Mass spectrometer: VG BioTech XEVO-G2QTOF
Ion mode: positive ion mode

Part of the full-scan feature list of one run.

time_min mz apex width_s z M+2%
8.47 184.983 4.8e2 1 - -
8.51 111.521 4.6e2 6 - -
8.52 158.961 4.3e2 11 - -
8.53 90.506 4.7e2 5 - -
8.54 163.040 4.3e2 2 - -
8.57 163.038 5.0e2 3 - -
8.59 184.985 7.1e2 5 - -
8.59 139.988 5.1e2 1 - -
8.60 90.507 4.5e2 1 - -
8.60 224.162 4.4e2 1 - -
8.65 224.166 4.3e2 4 - -
8.69 224.164 5.7e2 1 - -
8.76 90.506 4.9e2 2 - -
8.80 184.986 5.9e2 4 - -
8.81 111.521 5.0e2 1 - -
8.82 90.505 6.5e2 1 - -
8.86 184.983 4.8e2 2 - -
8.87 139.987 5.4e2 4 - -
8.87 111.522 4.5e2 4 - -
8.90 184.985 6.5e2 2 - -
8.90 163.039 4.7e2 2 - -
8.91 90.507 4.9e2 1 - -
8.92 111.519 4.6e2 1 - -
8.93 184.986 6.3e2 2 - -
8.93 224.164 6.1e2 2 - -
8.93 163.037 4.5e2 1 - -
9.01 139.988 5.3e2 3 - -
9.03 111.521 6.0e2 3 - -
9.06 224.166 5.4e2 5 - -
9.08 111.523 4.7e2 0 - -
9.09 478.294 9.2e2 3 - -
9.10 284.331 6.5e2 3 - -
9.10 90.507 5.2e2 1 - -
9.10 184.985 8.0e2 2 - -
9.10 90.505 5.4e2 1 - -
9.11 163.039 4.5e2 3 1 -
9.18 261.224 6.5e2 1 - -
9.18 553.279 4.9e2 2 - -
9.19 224.164 5.1e2 2 - -
9.20 261.221 5.9e2 3 - -
9.20 354.267 4.8e2 1 - -
9.21 224.167 5.6e2 1 - -
9.23 113.017 4.4e2 1 - -
9.25 139.989 5.0e2 1 - -
9.28 184.988 5.9e2 1 - -
9.29 111.522 5.7e2 3 - -
9.31 90.503 4.8e2 3 - -
9.33 520.335 5.5e2 3 - -
9.34 224.163 4.8e2 5 - -
9.34 184.984 7.2e2 7 - -
9.40 623.253 8.3e2 1 - -
9.41 224.163 5.3e2 2 - -
9.42 623.262 4.6e2 1 - -
9.43 224.166 4.6e2 1 - -
9.44 139.988 5.4e2 9 - -
9.46 90.505 5.8e2 2 - -
9.49 90.506 5.2e2 4 - -
9.50 163.041 4.9e2 2 - -
9.51 224.164 5.9e2 5 1 -
9.51 111.522 4.8e2 3 - -
9.51 139.989 5.0e2 2 - -
9.54 279.235 4.6e2 2 - -
9.55 111.521 5.2e2 2 - -
9.55 90.507 5.1e2 1 - -
9.56 279.231 4.8e2 3 - -
9.57 90.506 5.8e2 2 - -
9.57 224.169 5.6e2 1 - -
9.61 354.409 7.1e2 5 - -
9.63 224.164 5.8e2 4 - -
9.64 184.986 8.4e2 13 - -
9.64 354.412 6.8e2 1 - -
9.64 224.161 5.1e2 2 - -
9.65 90.508 5.2e2 1 - -
9.67 163.038 4.4e2 4 - -
9.70 224.162 5.6e2 1 - -
9.71 90.505 5.2e2 4 - -
9.71 163.040 4.3e2 1 - -
9.72 224.165 4.9e2 1 - -
9.73 224.164 5.2e2 3 - -
9.74 186.983 4.3e2 1 - -
9.74 139.988 6.3e2 4 - -
9.76 224.167 4.6e2 1 - -
9.82 139.988 5.9e2 3 - -
9.83 496.342 7.7e2 4 - -
9.84 224.166 5.1e2 3 - -
9.84 496.348 5.7e2 1 - -
9.85 113.018 4.6e2 3 - -
9.85 496.327 4.9e2 0 - -
9.86 139.992 5.7e2 0 - -
9.89 163.039 5.6e2 2 - -
9.91 90.506 5.3e2 4 - -
9.91 224.164 6.0e2 5 - -
9.98 163.039 4.6e2 5 - -
9.99 184.986 9.0e2 7 - -
9.99 111.522 4.4e2 1 - -
10.00 224.165 6.5e2 5 - -
10.01 90.505 5.9e2 1 - -
10.05 90.505 9.2e2 1 - -
10.05 184.985 9.4e2 8 - -
10.06 223.989 4.7e2 1 - -
10.07 163.038 4.3e2 2 - -
10.08 139.988 6.9e2 4 - -
10.12 149.023 9.8e2 5 - -
10.13 224.163 6.2e2 1 1 -
10.14 90.506 6.9e2 5 - -
10.14 163.040 5.1e2 3 - -
10.16 184.986 9.5e2 7 - -
10.20 163.039 4.7e2 3 - -
10.21 224.165 7.8e2 5 1 -
10.22 90.503 4.8e2 0 - -
10.22 111.521 6.8e2 3 - -
10.25 224.172 4.9e2 2 - -
10.27 283.263 5.9e2 4 1 -
10.27 283.267 6.9e2 1 - -
10.29 224.164 7.3e2 1 - -
10.32 142.124 4.4e2 1 - -
10.34 283.262 6.8e2 3 - -
10.37 224.165 8.2e2 5 - -
10.37 163.037 4.7e2 1 - -
10.38 139.986 5.6e2 2 - -
10.38 163.041 4.6e2 3 - -
10.41 184.986 8.6e2 5 - -
10.41 142.122 5.2e2 4 1 -
10.45 283.265 7.3e2 3 - -
10.48 173.132 5.5e2 2 - -
10.49 639.240 5.0e2 2 - -
10.49 112.519 4.3e2 3 - -
10.50 639.255 6.9e2 0 - -
10.51 223.988 4.7e2 3 - -
10.51 639.248 6.6e2 1 - -
10.53 163.038 5.6e2 7 - -
10.53 639.238 5.0e2 1 - -
10.58 163.040 4.6e2 3 1 -
10.59 90.505 5.8e2 1 - -
10.59 224.165 4.3e2 1 - -
10.60 223.988 5.1e2 5 - -
10.62 224.163 5.2e2 1 - -
10.62 623.245 4.4e2 2 1 13
10.63 283.259 5.5e2 2 - -
10.66 139.988 8.0e2 12 - -
10.67 283.264 7.2e2 4 - -
10.71 111.521 7.0e2 1 - -
10.72 113.016 4.3e2 7 - -
10.72 184.985 8.9e2 16 - -
10.73 283.261 5.9e2 2 - -
10.73 141.983 4.3e2 1 - -
10.73 90.502 4.7e2 1 - -
10.74 111.523 7.5e2 1 - -
10.74 90.506 7.6e2 5 - -
10.74 113.018 4.9e2 3 - -
10.75 111.521 6.1e2 4 - -
10.75 283.264 4.8e2 1 - -
10.76 90.504 5.2e2 1 - -
10.77 131.532 4.3e2 1 - -
10.80 267.264 4.7e2 1 - -
10.84 224.164 1.2e3 8 - -
10.84 609.262 4.7e2 2 - -
10.85 608.259 1.0e3 1 - -
10.85 639.440 4.9e2 3 - -
10.85 255.232 7.0e2 3 - -
10.85 153.126 5.0e2 1 - -
10.85 263.237 9.9e2 3 - -
10.86 265.254 5.7e2 1 - -
10.86 268.274 7.6e2 1 - -
10.86 255.227 5.7e2 2 - -
10.86 449.106 5.2e2 0 - -
10.87 284.267 5.6e2 1 - -
10.87 571.598 4.4e2 1 - -
10.88 284.262 4.6e2 1 - -
10.88 149.021 6.1e2 2 - -
10.88 297.243 5.6e2 4 - -
10.88 570.593 5.1e2 2 - -
10.88 153.128 4.6e2 3 - -
10.89 547.363 5.8e2 6 - -
10.89 268.269 1.0e3 2 - -
10.89 225.172 4.6e2 2 - -
10.89 263.235 9.4e2 2 - -
10.89 268.271 1.1e3 2 - -
10.90 608.251 6.2e2 1 - -
10.90 466.410 4.5e2 2 - -
10.90 279.230 7.1e2 3 - -
10.91 268.276 9.0e2 3 - -
10.91 421.354 6.1e2 4 - -
10.93 109.101 5.0e2 3 - -
10.93 465.378 4.3e2 3 1 -
10.93 149.023 8.0e2 3 - -
10.93 609.264 5.9e2 3 1 -
10.93 110.019 5.3e2 3 - -
10.93 654.452 4.5e2 3 - -
10.93 240.156 4.3e2 2 - -
10.93 627.666 1.2e3 1 - -
10.93 459.307 6.4e2 3 - -
10.93 381.239 6.2e2 3 - -
10.93 263.238 5.2e2 1 - -
10.93 352.323 6.5e2 3 - -
10.93 435.293 4.9e2 3 - -
10.94 226.182 4.6e2 0 - -
10.94 383.255 8.0e2 2 - -
10.94 653.439 7.3e2 1 1 -
10.94 633.418 1.2e3 1 1 -
10.94 317.211 9.2e2 3 - -
10.94 167.106 6.1e2 2 - -
10.94 382.247 5.1e2 3 - -
10.94 635.428 4.6e2 4 - -
10.95 600.415 1.4e3 1 1 -
10.95 626.667 1.1e3 1 - -
10.95 399.256 4.8e2 1 - -
10.95 377.325 1.0e3 6 - -
10.95 233.153 5.2e2 1 - -
10.95 615.404 1.1e3 2 - -
10.95 503.333 6.5e2 5 - -
10.95 128.105 5.2e2 1 - -
10.95 618.425 6.2e2 2 - -
10.95 249.256 5.4e2 1 - -
10.96 633.414 1.0e3 1 - -
10.96 526.434 5.6e2 2 - -
10.96 526.427 5.5e2 2 - -
10.96 482.405 6.0e2 5 - -
10.97 153.126 5.3e2 1 - -
10.97 255.229 5.1e2 1 - -
10.97 240.156 5.7e2 1 - -
10.97 279.231 5.4e2 1 - -
10.97 128.108 5.3e2 3 - -
10.97 459.313 4.7e2 1 - -
10.97 627.657 5.0e2 0 - -
10.97 438.378 4.9e2 5 - -
10.97 503.324 4.7e2 1 - -
10.97 591.384 4.7e2 3 1 -
10.97 225.165 7.1e2 1 - -
10.97 249.259 5.1e2 2 - -
10.97 235.134 4.4e2 1 - -
10.98 268.267 6.8e2 1 - -
10.98 438.386 4.8e2 1 - -
10.98 354.407 4.6e2 2 - -
10.98 226.180 5.4e2 1 - -
10.98 128.104 5.2e2 1 - -
10.98 482.410 4.3e2 1 - -
10.99 225.168 7.5e2 6 - -
10.99 626.663 6.1e2 1 - -
10.99 179.067 4.9e2 2 - -
10.99 526.433 4.9e2 2 - -
10.99 653.262 4.3e2 2 - -
11.00 377.330 6.6e2 1 - -
11.00 333.299 4.8e2 1 - -
11.00 482.401 5.4e2 1 - -
11.00 415.280 4.6e2 2 - -
11.01 752.222 4.6e2 2 - -
11.01 693.190 7.0e2 1 - -
11.01 377.320 6.3e2 1 - -
11.01 279.233 4.8e2 5 - -
11.01 637.264 8.0e2 1 - -
11.01 763.229 4.8e2 1 - -
11.01 226.176 7.1e2 1 - -
11.02 731.137 6.1e2 2 1 -
11.02 710.202 8.5e2 1 - -
11.02 795.242 6.4e2 2 - -
11.02 693.165 5.8e2 1 - -
11.02 636.256 4.5e2 2 - -
11.02 638.269 4.4e2 1 - -
11.02 693.179 1.0e3 1 - -
11.02 128.107 6.9e2 1 - -
11.02 625.265 5.1e2 0 - -
11.04 794.247 1.0e3 2 - -
11.04 240.156 7.9e2 1 - -
11.05 240.160 9.4e2 4 - -
11.05 149.023 8.8e2 7 - -
11.05 356.349 5.5e2 3 - -
11.06 297.243 4.6e2 2 - -
11.06 144.980 1.1e3 1 - -
11.07 226.179 8.4e2 4 - -
11.07 187.125 4.4e2 2 - -
11.07 608.261 9.7e2 1 - -
11.07 153.139 4.3e2 0 - -
11.07 611.285 4.7e2 1 - -
11.08 627.270 5.9e2 1 - -
11.08 284.263 4.3e2 1 - -
11.08 624.257 8.8e2 1 - -
11.08 171.150 7.9e2 2 - -
11.09 128.106 9.7e2 3 - -
11.09 226.177 7.9e2 1 - -
11.09 1242.477 5.7e2 1 - -
11.09 130.158 5.6e2 5 - -
11.09 660.240 4.9e2 1 - -
11.10 624.265 5.1e2 1 - -
11.10 669.264 4.8e2 2 - -
11.11 1240.517 7.2e2 1 - -
11.11 153.137 5.4e2 2 - -
11.11 265.250 6.0e2 1 - -
11.11 1279.490 5.4e2 0 1 -
11.12 225.162 7.0e2 1 1 -
11.12 153.139 4.4e2 0 - -
11.12 660.229 6.5e2 3 - -
11.12 1240.520 4.7e2 1 - -
11.13 104.106 8.3e2 2 - -
11.13 265.253 7.7e2 2 - -
11.13 284.287 6.2e2 1 - -
11.14 608.254 6.2e2 2 - -
11.14 608.262 8.1e2 2 - -
11.14 611.276 6.9e2 1 - -
11.14 235.179 4.5e2 5 1 -
11.15 624.288 5.4e2 1 - -
11.15 265.249 4.9e2 1 - -
11.15 599.410 7.7e2 2 - -
11.16 184.133 6.3e2 9 - -
11.16 624.280 5.8e2 1 - -
11.17 622.288 7.0e2 1 - -
11.17 591.267 9.6e2 1 - -
11.18 200.165 4.5e2 8 - -
11.18 625.264 7.0e2 1 1 -
11.18 153.140 5.2e2 2 - -
11.18 637.261 1.3e3 2 1 -
11.19 637.269 1.2e3 2 1 -
11.19 153.136 4.5e2 1 - -
11.19 596.293 4.5e2 1 - -
11.20 226.179 1.2e3 9 1 -
11.20 591.260 1.1e3 2 - -
11.20 631.227 1.0e3 2 - -
11.20 1185.548 6.9e2 1 1 34
11.20 609.276 5.8e2 1 - -
11.20 207.159 5.6e2 5 - -
11.20 657.261 4.5e2 2 - -
11.20 631.231 1.1e3 1 - -
11.21 641.259 4.5e2 1 - -
11.21 354.408 5.3e2 1 - -
11.21 272.280 5.5e2 1 - -
11.22 146.980 7.4e2 4 - -
11.22 240.159 1.4e3 11 - -
11.22 202.180 5.8e2 4 - -
11.22 661.416 5.3e2 3 - -
11.22 599.410 1.0e3 3 - -
11.23 595.291 8.2e2 1 - -
11.23 171.147 5.2e2 1 - -
11.23 589.244 4.3e2 2 - -
11.24 111.019 5.0e2 2 - -
11.24 479.278 4.9e2 2 - -
11.24 299.200 6.2e2 3 - -
11.24 600.415 5.4e2 2 - -
11.24 245.115 5.0e2 2 - -
11.24 270.277 4.5e2 0 - -
11.25 254.153 4.3e2 2 - -
11.25 181.121 7.4e2 2 - -
11.25 153.137 5.1e2 1 - -
11.25 198.150 4.8e2 1 - -
11.26 207.159 6.4e2 6 - -
11.26 130.159 6.1e2 7 - -
11.27 591.260 4.6e2 2 - -
11.27 354.411 5.1e2 0 - -
11.28 112.087 4.3e2 3 - -
11.29 240.157 9.4e2 1 - -
11.29 621.274 4.6e2 2 - -
11.30 385.346 4.7e2 1 - -
11.30 422.303 1.2e3 3 - -
11.31 384.346 1.0e3 4 - -
11.31 181.122 6.5e2 2 - -
11.31 600.411 4.4e2 3 - -
11.32 354.412 4.9e2 2 - -
11.32 171.147 6.0e2 3 - -
11.32 599.409 1.2e3 2 - -
11.32 661.406 4.6e2 2 - -
11.32 615.406 4.6e2 1 - -
11.33 226.179 8.3e2 5 - -
11.33 339.341 5.6e2 1 - -
11.33 623.284 8.8e2 2 1 9
11.34 184.133 6.7e2 9 - -
11.34 153.135 4.9e2 3 - -
11.35 245.115 7.2e2 5 - -
11.35 158.116 7.7e2 4 - -
11.35 299.199 4.4e2 4 - -
11.35 917.695 6.1e2 2 - -
11.36 153.138 6.6e2 3 - -
11.36 599.403 5.2e2 1 - -
11.36 245.113 8.0e2 1 - -
11.36 593.285 4.7e2 1 - -
11.36 240.159 1.1e3 5 - -
11.37 104.106 1.1e3 6 - -
11.37 143.127 5.6e2 2 - -
11.37 143.124 4.6e2 2 - -
11.37 422.291 4.3e2 1 - -
11.38 226.177 7.0e2 1 - -
11.38 112.086 4.6e2 2 - -
11.38 289.141 5.2e2 2 - -
11.39 171.149 6.6e2 3 - -
11.39 599.411 4.7e2 1 - -
11.40 354.408 4.7e2 2 - -
11.40 623.281 1.0e3 3 - -
11.40 652.285 6.0e2 1 - -
11.40 639.288 9.8e2 1 - -
11.40 622.277 1.0e3 3 - -
11.41 638.271 5.7e2 1 - -
11.41 640.284 7.7e2 2 - -
11.41 608.240 5.1e2 1 - -
11.41 671.271 6.4e2 2 - -
11.41 651.282 1.3e3 2 - -
11.42 647.249 1.4e3 3 1 -
11.42 274.138 8.0e2 2 - -
11.42 338.337 7.5e2 2 - -
11.42 622.269 6.6e2 3 - -
11.42 638.267 4.8e2 2 - -
11.42 1252.504 6.9e2 2 - -
11.45 124.086 5.5e2 8 - -
